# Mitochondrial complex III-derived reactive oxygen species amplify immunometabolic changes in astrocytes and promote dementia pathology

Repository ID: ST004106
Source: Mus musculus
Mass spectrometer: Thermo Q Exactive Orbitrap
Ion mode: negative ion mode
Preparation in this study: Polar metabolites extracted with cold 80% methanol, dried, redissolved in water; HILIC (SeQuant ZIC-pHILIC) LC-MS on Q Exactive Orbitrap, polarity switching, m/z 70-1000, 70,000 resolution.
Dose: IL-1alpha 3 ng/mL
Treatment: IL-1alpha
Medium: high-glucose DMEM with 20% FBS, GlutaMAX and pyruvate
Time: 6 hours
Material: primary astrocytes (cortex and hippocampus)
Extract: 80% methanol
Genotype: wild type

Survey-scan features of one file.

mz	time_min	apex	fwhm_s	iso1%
214.033	11.75	1.6e5	16	-
157.050	11.75	1.1e5	51	-
213.017	11.75	5.9e4	15	-
196.903	11.75	5.7e4	41	-
269.941	11.75	5.7e4	22	-
116.007	11.75	5.6e4	17	-
216.018	11.75	5.0e4	15	-
132.045	11.75	4.9e4	10	-
115.023	11.75	4.5e4	15	-
251.976	11.75	4.1e4	13	-
214.021	11.77	3.6e5	16	-
428.056	11.77	1.6e5	10	-
132.071	11.77	1.3e5	13	-
211.971	11.77	4.6e4	12	-
317.059	11.79	1.3e5	10	-
191.986	11.79	7.0e4	13	-
189.976	11.79	6.6e4	13	-
236.015	11.79	6.1e4	13	-
192.988	11.79	4.7e4	11	-
469.131	11.79	4.3e4	11	-
185.056	11.81	1.8e5	17	-
243.062	11.81	1.3e5	12	-
248.077	11.81	1.1e5	12	-
296.023	11.81	7.6e4	11	-
390.071	11.81	7.0e4	13	-
317.047	11.81	5.6e4	10	-
547.083	11.81	4.4e4	5	-
204.026	11.81	4.4e4	50	-
165.019	11.83	3.7e5	19	-
300.048	11.83	3.2e5	23	-
343.991	11.83	3.0e5	17	14
175.047	11.83	2.1e5	15	-
580.121	11.83	1.2e5	10	-
355.041	11.83	1.2e5	11	-
99.045	11.83	1.1e5	27	-
192.911	11.83	8.6e4	34	-
136.040	11.83	8.3e4	83	-
136.991	11.83	8.0e4	56	-
372.963	11.83	7.2e4	11	-
172.830	11.83	5.7e4	10	-
